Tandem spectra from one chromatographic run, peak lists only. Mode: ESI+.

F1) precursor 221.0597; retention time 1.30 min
100.095 (5), 161.978 (5), 163.089 (7), 167.025 (4), 169.067 (5), 185.079 (18), 186.093 (17), 187.096 (8), 202.096 (6), 204.031 (3), 208.936 (5), 211.022 (6), 221.061 (100)

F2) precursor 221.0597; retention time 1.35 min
107.058 (5), 115.953 (4), 116.068 (3), 118.952 (5), 129.056 (4), 156.976 (4), 178.122 (4), 178.932 (5), 181.048 (4), 186.093 (29), 186.988 (3), 187.089 (4), 208.058 (5), 209.018 (5), 213.002 (3), 215.041 (3), 216.970 (4), 221.061 (100)

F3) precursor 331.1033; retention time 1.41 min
145.994 (5), 149.062 (12), 188.024 (6), 234.032 (7), 242.095 (6), 251.863 (5), 287.107 (13), 289.049 (6), 292.938 (7), 331.104 (100)

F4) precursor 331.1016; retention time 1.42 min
147.043 (3), 163.122 (3), 177.022 (4), 199.073 (6), 224.131 (3), 227.083 (2), 244.002 (9), 248.910 (4), 249.224 (4), 251.733 (4), 271.047 (5), 287.108 (6), 304.054 (6), 306.933 (4), 331.101 (100)

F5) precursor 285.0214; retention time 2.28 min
108.046 (12), 109.045 (3), 130.013 (8), 156.012 (100), 157.017 (9), 160.077 (3), 163.068 (2), 183.071 (2), 218.049 (4), 219.041 (4), 225.041 (5), 231.027 (2), 231.127 (4), 232.047 (3), 247.085 (4), 247.243 (3), 257.109 (3), 285.023 (96)

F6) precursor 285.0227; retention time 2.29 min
108.047 (11), 156.013 (79), 215.029 (5), 219.056 (4), 225.038 (4), 227.037 (4), 232.133 (5), 242.893 (5), 252.928 (5), 262.005 (7), 263.017 (5), 263.033 (7), 269.019 (5), 275.059 (4), 279.111 (5), 281.049 (6), 281.075 (5), 285.023 (100)

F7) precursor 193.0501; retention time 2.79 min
117.962 (7), 123.008 (6), 126.021 (5), 128.102 (6), 134.035 (5), 137.063 (4), 151.938 (6), 159.971 (5), 162.005 (4), 163.022 (5), 165.980 (5), 166.947 (4), 175.097 (5), 177.001 (5), 184.003 (4), 187.078 (9), 189.119 (7), 193.051 (100)

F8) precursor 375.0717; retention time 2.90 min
119.050 (12), 147.046 (51), 148.047 (9), 169.029 (8), 183.033 (8), 192.930 (8), 229.031 (64), 230.037 (12), 313.775 (8), 348.027 (5), 375.073 (100)

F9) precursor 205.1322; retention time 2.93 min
129.020 (14), 129.080 (12), 154.980 (5), 178.126 (9), 205.129 (100)

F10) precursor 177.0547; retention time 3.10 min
117.036 (11), 125.998 (10), 136.931 (9), 143.999 (10), 145.028 (43), 146.024 (9), 147.121 (5), 149.053 (7), 159.008 (10), 159.970 (8), 161.994 (6), 162.005 (8), 163.059 (12), 167.038 (18), 171.037 (10), 177.058 (100)

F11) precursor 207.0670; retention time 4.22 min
143.995 (9), 149.026 (21), 151.081 (9), 163.036 (7), 164.048 (13), 207.069 (100)

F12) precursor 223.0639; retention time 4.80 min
131.002 (11), 137.006 (9), 162.009 (7), 190.995 (8), 199.927 (8), 200.105 (9), 207.034 (7), 208.034 (10), 209.009 (11), 209.034 (8), 212.969 (7), 214.885 (6), 223.064 (100)

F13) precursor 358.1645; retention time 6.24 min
148.035 (2), 156.037 (7), 161.006 (2), 170.989 (2), 172.893 (3), 184.052 (2), 189.007 (3), 210.048 (2), 228.055 (3), 246.023 (2), 277.135 (3), 278.142 (2), 285.120 (3), 307.379 (2), 328.392 (3), 335.182 (3), 353.086 (3), 358.167 (100)

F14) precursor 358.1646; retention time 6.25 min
119.088 (3), 156.039 (9), 165.088 (3), 165.113 (3), 169.031 (3), 213.006 (3), 217.042 (3), 219.038 (3), 228.061 (5), 237.066 (3), 246.999 (3), 262.218 (4), 277.137 (9), 311.025 (4), 316.131 (2), 318.182 (4), 356.076 (3), 358.164 (100)

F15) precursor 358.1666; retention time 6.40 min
147.031 (5), 149.010 (6), 162.009 (7), 170.034 (6), 180.925 (5), 191.028 (6), 196.113 (6), 202.105 (6), 216.024 (6), 229.090 (6), 233.031 (6), 277.134 (29), 293.070 (8), 311.063 (7), 315.896 (7), 316.911 (8), 317.220 (8), 358.166 (100)

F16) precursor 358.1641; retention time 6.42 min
132.987 (5), 147.113 (4), 175.016 (4), 175.038 (4), 201.008 (4), 201.054 (4), 202.960 (5), 207.017 (4), 233.034 (5), 237.064 (5), 258.982 (6), 277.139 (11), 280.150 (4), 299.014 (5), 317.176 (4), 342.917 (6), 349.666 (6), 358.165 (100)

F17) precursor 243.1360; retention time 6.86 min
127.006 (9), 153.005 (5), 154.947 (11), 158.023 (7), 161.997 (8), 176.969 (8), 177.955 (6), 179.008 (9), 186.153 (6), 198.125 (9), 202.973 (9), 209.020 (7), 211.990 (11), 222.038 (8), 231.973 (5), 243.135 (100)

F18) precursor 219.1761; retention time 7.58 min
90.977 (11), 119.934 (10), 147.078 (10), 148.900 (14), 162.011 (11), 163.122 (14), 169.054 (14), 171.982 (15), 177.019 (10), 181.023 (11), 186.052 (13), 187.111 (16), 193.002 (11), 200.106 (20), 207.094 (12), 213.054 (14), 215.031 (14), 219.177 (100)

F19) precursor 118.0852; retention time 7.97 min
105.519 (10), 118.085 (100)

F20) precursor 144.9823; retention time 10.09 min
86.063 (9), 120.027 (11), 121.968 (100), 127.973 (5), 131.968 (15), 144.980 (71)

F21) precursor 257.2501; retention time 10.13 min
81.067 (4), 83.083 (6), 89.058 (9), 101.049 (4), 103.080 (4), 117.096 (8), 131.111 (12), 145.131 (6), 149.131 (5), 156.990 (6), 187.167 (5), 196.134 (4), 201.190 (5), 205.184 (4), 233.933 (5), 234.025 (4), 255.123 (7), 257.253 (100)

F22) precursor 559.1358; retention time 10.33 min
123.125 (1), 146.056 (2), 176.140 (2), 225.072 (2), 227.040 (1), 271.003 (2), 287.008 (2), 299.065 (2), 300.060 (2), 326.793 (2), 359.028 (2), 363.775 (2), 373.098 (3), 441.232 (2), 479.118 (2), 495.936 (2), 501.240 (2), 559.132 (100)

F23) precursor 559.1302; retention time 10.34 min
211.003 (2), 224.067 (1), 225.063 (2), 284.815 (1), 285.007 (1), 302.825 (1), 304.159 (1), 308.913 (1), 359.075 (1), 372.095 (1), 373.105 (2), 427.229 (1), 433.907 (1), 520.027 (1), 521.861 (1), 523.212 (1), 557.339 (1), 559.130 (100)

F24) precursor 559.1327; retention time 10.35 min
147.013 (2), 159.019 (3), 193.004 (3), 225.068 (2), 227.042 (2), 263.782 (2), 285.055 (2), 301.042 (2), 323.257 (2), 358.076 (2), 411.854 (3), 431.846 (2), 448.983 (2), 477.196 (2), 479.997 (2), 496.963 (2), 512.664 (2), 559.129 (100)

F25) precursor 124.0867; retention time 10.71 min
123.090 (11), 124.036 (21), 124.089 (100)

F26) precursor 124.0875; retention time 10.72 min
115.964 (11), 124.087 (100)

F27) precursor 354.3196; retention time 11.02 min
75.026 (11), 95.016 (18), 113.077 (8), 123.031 (11), 125.015 (10), 132.085 (7), 148.076 (7), 174.996 (8), 226.948 (8), 269.967 (10), 303.144 (9), 313.297 (40), 330.888 (8), 331.303 (100), 332.309 (18), 334.891 (10), 337.144 (9), 354.322 (87)

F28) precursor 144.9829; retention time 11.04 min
85.041 (4), 103.954 (5), 121.966 (100), 122.964 (5), 123.966 (25), 131.964 (32), 144.985 (54)

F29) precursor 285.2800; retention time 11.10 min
85.104 (15), 89.060 (5), 99.075 (5), 103.078 (10), 111.080 (5), 115.083 (8), 117.095 (4), 158.959 (3), 177.179 (6), 189.096 (4), 205.182 (4), 215.205 (4), 216.008 (4), 265.064 (3), 265.265 (2), 269.916 (6), 279.897 (3), 285.282 (100)

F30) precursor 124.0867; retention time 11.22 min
123.085 (6), 123.953 (4), 124.040 (5), 124.055 (8), 124.087 (100)

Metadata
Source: Citrus medica
Acquired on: maXis 4G
Material: leaf
Extract: ethanol
Strain: Citron
Study: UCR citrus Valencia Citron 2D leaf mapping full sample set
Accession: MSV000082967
